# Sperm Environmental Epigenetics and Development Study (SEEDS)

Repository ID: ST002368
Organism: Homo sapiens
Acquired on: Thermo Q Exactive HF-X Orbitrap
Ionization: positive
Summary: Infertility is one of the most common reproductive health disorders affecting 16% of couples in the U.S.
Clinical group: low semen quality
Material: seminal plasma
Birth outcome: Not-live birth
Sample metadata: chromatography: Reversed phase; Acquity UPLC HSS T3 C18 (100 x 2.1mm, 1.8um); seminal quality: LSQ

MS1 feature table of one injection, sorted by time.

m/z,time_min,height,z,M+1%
255.174,9.96,6.8e6,-,-
409.198,9.96,6.6e6,-,-
207.138,9.96,6.4e6,-,-
109.065,9.96,5.9e6,-,-
121.065,9.96,5.5e6,-,-
239.179,9.96,5.3e6,-,-
147.080,9.96,5.3e6,-,-
203.143,9.96,5.0e6,-,-
247.205,9.96,5.0e6,-,-
199.112,9.96,4.6e6,-,-
161.096,9.96,4.5e6,-,-
173.096,9.96,3.9e6,-,-
187.148,9.96,3.4e6,-,-
245.153,9.96,2.8e6,-,-
195.138,9.96,2.5e6,-,-
181.101,9.96,1.9e6,-,-
200.164,9.98,3.8e6,-,-
254.172,9.98,2.4e6,-,-
391.209,10.00,2.5e7,-,-
490.291,10.00,1.7e7,-,-
802.921,10.00,1.2e7,-,-
802.670,10.00,1.2e7,2,58
261.185,10.00,6.6e6,-,-
498.342,10.00,3.8e6,1,32
417.222,10.00,3.7e6,-,-
409.219,10.00,1.9e6,-,-
802.419,10.02,6.9e6,1,51
421.222,10.02,3.8e6,1,28
496.269,10.02,2.2e6,-,-
134.996,10.04,6.9e6,-,-
496.327,10.04,4.1e6,-,-
203.053,10.04,1.8e6,-,-
247.169,10.07,3.4e7,-,-
323.183,10.07,2.4e7,-,-
195.099,10.07,1.5e7,1,10
265.180,10.07,1.2e7,-,-
443.204,10.07,1.1e7,1,24
385.201,10.07,5.3e6,1,27
263.164,10.07,5.1e6,-,-
117.091,10.07,4.5e6,-,-
173.117,10.07,3.0e6,-,-
367.190,10.07,1.8e6,-,-
362.199,10.07,1.7e6,-,-
520.267,10.09,5.7e6,-,-
415.208,10.09,3.7e6,-,-
149.011,10.09,1.9e6,-,-
866.506,10.09,1.9e6,-,-
387.178,10.14,2.0e7,-,-
419.240,10.14,1.3e7,-,-
492.307,10.14,1.2e7,-,-
463.230,10.14,1.1e7,1,23
423.238,10.14,1.1e7,1,25
347.185,10.14,1.0e7,-,-
359.221,10.14,8.6e6,1,25
343.227,10.14,5.5e6,-,-
387.216,10.14,5.1e6,-,-
377.232,10.14,4.6e6,-,-
341.211,10.14,3.9e6,1,25
403.210,10.16,6.2e6,1,22
464.285,10.16,1.6e6,-,-
299.200,10.18,3.2e7,1,22
263.200,10.18,1.1e7,-,-
409.190,10.18,1.1e7,1,22
273.185,10.18,7.6e6,1,20
205.122,10.18,6.4e6,-,-
289.216,10.18,5.0e6,-,-
295.169,10.18,4.1e6,-,-
121.101,10.18,3.8e6,-,-
425.162,10.18,3.8e6,-,-
291.195,10.18,3.6e6,-,-
275.200,10.18,3.2e6,-,-
259.169,10.18,2.7e6,-,-
271.205,10.18,2.6e6,-,-
281.190,10.18,2.4e6,-,-
245.190,10.18,2.4e6,-,-
134.959,10.18,2.3e6,-,-
387.148,10.18,2.3e6,-,-
427.162,10.18,2.1e6,-,-
265.216,10.18,2.1e6,-,-
223.133,10.18,2.0e6,-,-
349.237,10.18,1.6e6,-,-
331.190,10.20,2.3e7,1,22
173.029,10.20,1.7e7,-,-
313.180,10.20,1.3e7,1,24
406.144,10.20,2.8e6,-,-
207.136,10.23,4.3e6,-,-
177.007,10.23,3.6e6,-,-
193.038,10.23,1.5e6,-,-
163.977,10.25,2.3e7,-,-
166.985,10.25,2.3e7,1,4
196.003,10.25,2.2e7,1,4
118.979,10.25,1.8e7,1,2
151.005,10.25,1.7e7,1,4
182.024,10.25,8.7e6,-,-
163.988,10.25,6.6e6,-,-
84.960,10.25,6.3e6,-,-
181.038,10.25,6.2e6,-,-
136.990,10.25,4.5e6,-,-
121.987,10.25,3.1e6,-,-
161.981,10.25,1.7e6,-,-
127.035,10.28,5.0e6,-,-
133.035,10.28,4.2e6,-,-
129.030,10.28,4.1e6,-,-
122.975,10.28,4.1e6,-,-
375.214,10.30,1.9e7,1,22
424.269,10.32,1.0e7,-,-
155.030,10.32,3.9e6,-,-
432.274,10.35,2.5e7,1,28
395.240,10.35,1.3e7,1,25
464.264,10.35,1.3e7,-,-
421.189,10.35,1.1e7,1,24
337.237,10.35,4.9e6,-,-
866.506,10.35,4.1e6,-,-
384.184,10.35,3.5e6,-,-
427.207,10.35,3.0e6,-,-
439.162,10.35,2.5e6,-,-
454.256,10.35,2.3e6,-,-
347.221,10.37,3.5e7,1,20
383.242,10.37,3.1e7,1,22
329.211,10.37,8.3e6,-,-
189.091,10.37,6.2e6,-,-
91.054,10.37,5.5e6,-,-
261.185,10.37,5.4e6,-,-
755.434,10.37,4.8e6,-,-
159.080,10.37,3.7e6,-,-
436.154,10.37,3.3e6,-,-
450.285,10.37,3.3e6,-,-
273.184,10.37,3.0e6,-,-
450.170,10.37,2.2e6,-,-
231.138,10.39,2.7e7,1,14
255.138,10.39,2.3e7,1,16
83.301,10.39,1.7e7,-,-
171.080,10.39,1.5e7,-,-
78.797,10.39,1.5e7,-,-
185.096,10.39,1.4e7,-,-
129.070,10.39,1.3e7,-,-
217.122,10.39,1.3e7,1,15
201.127,10.39,1.3e7,1,19
128.062,10.39,1.2e7,1,12
269.190,10.39,1.2e7,1,20
273.148,10.39,1.2e7,-,-
195.117,10.39,1.2e7,-,-
78.798,10.39,1.2e7,-,-
203.107,10.39,1.1e7,-,-
173.096,10.39,1.1e7,-,-
199.112,10.39,9.9e6,-,-
143.086,10.39,8.1e6,-,-
117.070,10.39,8.0e6,-,-
187.112,10.39,7.9e6,-,-
131.086,10.39,7.9e6,-,-
287.200,10.39,7.9e6,-,-
237.127,10.39,7.4e6,-,-
133.065,10.39,7.2e6,-,-
191.107,10.39,7.1e6,-,-
169.101,10.39,7.1e6,-,-
155.085,10.39,7.1e6,-,-
145.065,10.39,7.0e6,-,-
105.070,10.39,7.0e6,-,-
171.117,10.39,7.0e6,-,-
115.054,10.39,6.9e6,-,-
145.101,10.39,6.9e6,-,-
215.107,10.39,6.7e6,-,-
349.200,10.39,6.6e6,-,-
141.070,10.39,6.4e6,-,-
157.065,10.39,6.4e6,-,-
157.101,10.39,6.2e6,-,-
241.122,10.39,6.1e6,-,-
147.080,10.39,6.1e6,-,-
261.164,10.39,6.0e6,-,-
223.112,10.39,5.9e6,-,-
185.132,10.39,5.4e6,-,-
255.174,10.39,5.2e6,-,-
167.085,10.39,5.0e6,-,-
161.096,10.39,4.9e6,-,-
107.049,10.39,4.9e6,-,-
251.179,10.39,4.7e6,-,-
149.096,10.39,4.6e6,-,-
83.551,10.39,4.6e6,-,-
159.117,10.39,4.6e6,-,-
181.101,10.39,4.4e6,-,-
237.164,10.39,4.3e6,-,-
271.169,10.39,4.0e6,-,-
153.070,10.39,4.0e6,-,-
189.127,10.39,3.9e6,-,-
227.106,10.39,3.7e6,-,-
123.080,10.39,3.7e6,-,-
387.216,10.39,3.4e6,-,-
239.143,10.39,3.4e6,-,-
121.065,10.39,3.3e6,-,-
227.143,10.39,3.2e6,-,-
107.086,10.39,3.2e6,-,-
209.132,10.39,3.2e6,-,-
229.122,10.39,3.2e6,-,-
864.490,10.39,3.1e6,1,54
211.112,10.39,3.1e6,-,-
119.086,10.39,3.0e6,-,-
245.117,10.39,3.0e6,-,-
175.112,10.39,3.0e6,-,-
109.065,10.39,2.8e6,-,-
135.080,10.39,2.8e6,-,-
